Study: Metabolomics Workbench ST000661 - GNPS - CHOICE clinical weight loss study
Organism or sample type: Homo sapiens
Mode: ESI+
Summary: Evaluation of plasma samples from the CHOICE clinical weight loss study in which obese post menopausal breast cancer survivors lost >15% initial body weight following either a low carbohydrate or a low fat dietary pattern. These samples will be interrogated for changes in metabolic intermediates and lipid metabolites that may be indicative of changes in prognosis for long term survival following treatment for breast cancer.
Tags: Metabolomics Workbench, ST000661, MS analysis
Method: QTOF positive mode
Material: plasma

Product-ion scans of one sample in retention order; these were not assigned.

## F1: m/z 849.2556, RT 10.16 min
> 30 %: 549.4830 550.4890 551.4933 573.4852 574.4872 575.4967 576.5045 577.5098
10–30 %: 547.4687 548.4731 601.5154 602.5214 603.5240 831.7284
≤ 10 %: 263.2361 846.7495

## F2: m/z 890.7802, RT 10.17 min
> 30 %: 577.5180 579.5323 890.7909
10–30 %: 603.5331 873.7556
≤ 10 %: 264.2679 575.4975 586.5900 589.4884 591.5040

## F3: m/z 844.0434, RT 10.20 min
> 30 %: 236.2377 630.9896 631.9892 840.6746
10–30 %: 262.2557

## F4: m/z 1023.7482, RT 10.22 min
> 30 %: 195.0360 599.4995 601.5123 649.5098 1023.7468
10–30 %: 116.9661 189.1591 575.4991 601.5563 601.5798 627.5342 627.5536 651.5170 651.5439 877.7076 877.7285 898.7908 903.7401
≤ 10 %: 337.2738 367.3284 970.6567

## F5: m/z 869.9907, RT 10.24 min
> 30 %: 264.2704 535.4715 537.4899 549.4875 561.4786 561.5046 575.5038 587.5987
10–30 %: 236.2522 265.2711 551.5239 563.4916 575.5342 588.5859 589.6058 599.4608 599.5029
≤ 10 %: 263.2729 267.2821 563.5101 587.5465 841.8001

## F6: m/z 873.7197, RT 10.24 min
> 30 %: 574.4899 575.5021 576.5052 578.5209 599.5023 600.5062 856.7452
10–30 %: 573.4865 577.5172 601.5171 602.5208
≤ 10 %: 261.2211 263.2371 838.7360 870.9946

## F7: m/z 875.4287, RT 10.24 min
> 30 %: 574.4883 575.5000 576.5032 577.5091 578.5198 600.5051 601.5081
10–30 %: 573.4850 579.5235 599.5006 602.5195 857.7488 873.7693
≤ 10 %: 261.2204 313.2690 603.5299

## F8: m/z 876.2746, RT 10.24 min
> 30 %: 575.4995 576.5034 577.5084 578.5139 600.5059 601.5117 602.5111 858.7471
10–30 %: 574.4913 579.5222 580.5218 580.5533 603.5235 604.5270
≤ 10 %: 262.2314 263.2390 264.2367 338.2807 339.2853 341.2944 573.4847 576.5408 599.4894 873.0252 874.7738

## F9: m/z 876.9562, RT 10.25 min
> 30 %: 576.5028 577.5080 578.5132 579.5185 601.5070 602.5142 603.5210 859.7541
10–30 %: 575.4973 580.5285 581.5310 600.5097 604.5281 605.5329
≤ 10 %: 262.2224 574.4910 858.7436 858.8188

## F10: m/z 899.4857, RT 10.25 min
> 30 %: 599.5013 601.5171 602.5220 881.7543
10–30 %: 600.5062 603.5328 882.7615
≤ 10 %: 604.5366 625.5173

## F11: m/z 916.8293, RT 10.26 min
> 30 %: 605.5471 916.8398
10–30 %: 603.5319 898.8477 899.7611
≤ 10 %: 262.2517 264.2692 575.4988 577.5150 601.5179 612.6048 614.6247

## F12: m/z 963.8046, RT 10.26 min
> 30 %: 963.8116
10–30 %: 953.7519
≤ 10 %: 58.8890 59.0643 599.4968 601.5107 603.5315 618.5475 625.4881 649.5286 671.4865 878.7248 878.7784 903.7385 903.7802 905.7507 905.8057 960.7373 960.7686 960.8323

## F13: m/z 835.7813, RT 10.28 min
> 30 %: 537.4855 538.4888 561.4835 562.4891 575.5024 576.5051 577.5171 578.5210
10–30 %: 535.4732 536.4738 563.5029 564.5009
≤ 10 %: 313.2766 548.4764 549.4866 550.4893 590.5212 818.7355

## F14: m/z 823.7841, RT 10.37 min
> 30 %: 524.4734 549.4877 550.4918 552.5071 578.5230
10–30 %: 523.4705 551.5043 577.5226
≤ 10 %: 522.4588 821.1628

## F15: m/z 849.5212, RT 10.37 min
> 30 %: 551.5041 552.5067 575.5010 576.5063
10–30 %: 549.4849 550.4901 577.5172 578.5209
≤ 10 %: 603.5339 832.7460

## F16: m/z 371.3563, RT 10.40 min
> 30 %: 116.9687 195.0360
10–30 %: 268.9467 310.9994 329.0087 371.3576
≤ 10 %: 118.9850 134.9793 184.8545 353.0411

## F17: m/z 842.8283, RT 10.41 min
> 30 %: 842.8288
10–30 %: 264.2683 586.5867
≤ 10 %: 184.0725 236.2380 236.2516 364.3606 392.3868 558.6056 560.5676 586.6070 614.6218

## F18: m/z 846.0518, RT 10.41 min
> 30 %: 473.3260 484.1080 803.6739
≤ 10 %: 184.0763

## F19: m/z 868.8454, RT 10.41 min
> 30 %: 868.8470
10–30 %: 264.2669
≤ 10 %: 236.2400 250.2504 262.2529 364.3560 392.3882 586.5923 612.6060 614.6196 866.0684

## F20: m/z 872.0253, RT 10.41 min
> 30 %: 263.2563 264.2631 266.2739 586.5865 588.6100 589.6024 613.6085 614.6183 615.5137 615.6284 616.6185
10–30 %: 184.0706 195.0355 264.2714 601.5067 614.6445 615.5979

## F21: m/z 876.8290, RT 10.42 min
> 30 %: 576.5060 577.5108 578.5213 579.5244 602.5221 603.5251
10–30 %: 575.5024 601.5184 859.7650
≤ 10 %: 604.5379 605.5389 841.7535 874.0051

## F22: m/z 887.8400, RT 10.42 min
> 30 %: 576.5058 577.5098 578.5221 579.5230 602.5231 603.5232 869.8485
10–30 %: 566.5176 575.5048 588.5068 590.5221 601.5244 604.5347 607.6179 870.7582
≤ 10 %: 262.2545 263.2530 264.2693 265.2650 339.2898 564.4946 565.5181 587.5099 587.5927 589.5281 600.5120 605.5445 606.6097 613.5302 613.6059 614.5158 615.5361

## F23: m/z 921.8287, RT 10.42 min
> 30 %: 601.5172 603.5313
10–30 %: 265.2529 339.2888 599.5032 883.7731
≤ 10 %: 247.2414 263.2378 337.2754 577.5074 604.5344 627.5391 865.7575 900.8004 921.8290

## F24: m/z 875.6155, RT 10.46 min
> 30 %: 575.5019 576.5046 577.5161 578.5203 601.5172 602.5208
10–30 %: 604.5366 858.7576
≤ 10 %: 574.4885 603.5355 873.0139

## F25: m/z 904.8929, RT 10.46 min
> 30 %: 603.5237 604.5274 605.5341 606.5445 879.7386 887.7838
10–30 %: 601.5110 602.5204 607.5488
≤ 10 %: 578.5181 579.5286 600.5175 630.5417 631.5448 901.9437

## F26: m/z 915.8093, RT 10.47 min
> 30 %: 905.7526 915.8060
≤ 10 %: 59.0641 593.5467 601.5168 603.5325 615.5342 616.5265 617.5501 618.5486 621.4812 623.4987 625.5114 633.6349 897.8798 898.7885

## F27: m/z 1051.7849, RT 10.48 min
> 30 %: 195.0366 1051.7776
≤ 10 %: 116.9692 168.9861 893.7435

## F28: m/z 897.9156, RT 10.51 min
> 30 %: 894.7607
≤ 10 %: 599.4938 612.5005

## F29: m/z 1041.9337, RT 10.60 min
> 30 %: 369.3535 1041.9211
10–30 %: 195.0345 883.7679 907.7804
≤ 10 %: 182.0823 287.2719 604.5478 673.5848 981.6879

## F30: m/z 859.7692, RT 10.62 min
> 30 %: 577.5165 859.7739
10–30 %: 603.5323
≤ 10 %: 369.3523 579.5276 841.7527

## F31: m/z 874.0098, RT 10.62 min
> 30 %: 264.2658 575.4966 576.5080 591.5472 599.4998 600.4999 615.6238 617.6334 856.7452
10–30 %: 265.2771 551.5315 576.6147 578.5250 601.5392 602.5239
≤ 10 %: 109.1054 574.5165 575.5170 577.5151 616.6392 813.6978

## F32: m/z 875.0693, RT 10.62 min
> 30 %: 575.5012 577.5175 601.5171
10–30 %: 603.5294 618.6082
≤ 10 %: 549.4893 857.7567 857.7786

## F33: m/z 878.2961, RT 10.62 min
> 30 %: 577.5176 578.5214 603.5336 604.5365
10–30 %: 576.5042
≤ 10 %: 575.5029 579.5313 580.5360

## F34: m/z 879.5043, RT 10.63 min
> 30 %: 577.5165 578.5209 579.5246 604.5373 605.5387
10–30 %: 580.5339 581.5414 603.5324 606.5422
≤ 10 %: 266.2548 576.5078 876.0095

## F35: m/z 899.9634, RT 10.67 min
> 30 %: 602.5170 896.7668
10–30 %: 265.2740 578.5201 600.5121 882.7573
≤ 10 %: 599.5023 600.4971 601.5266 603.5384 604.5252 613.5256 614.5104 616.6462 617.6379 625.5244 626.5054 882.7249

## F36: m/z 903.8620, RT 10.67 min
> 30 %: 602.5212 603.5331 604.5365 606.5517
10–30 %: 601.5172 605.5486 886.7902
≤ 10 %: 630.5525

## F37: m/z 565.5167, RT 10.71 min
> 30 %: 195.0349 371.0537 565.5210
≤ 10 %: 116.9704 310.9948 328.9983 329.0134 371.0911

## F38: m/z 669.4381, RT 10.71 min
> 30 %: 369.3565 370.3521 371.3570
10–30 %: 147.1213 372.3631
≤ 10 %: 121.0968 244.2157

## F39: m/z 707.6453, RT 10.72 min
> 30 %: 59.0660 707.6361
10–30 %: 609.5262 648.5640

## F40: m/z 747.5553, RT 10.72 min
> 30 %: 369.3533 747.5632
10–30 %: 319.1935 379.2145
≤ 10 %: 147.1198 161.1334 205.1949 243.2160 259.2430 287.2661 319.2198
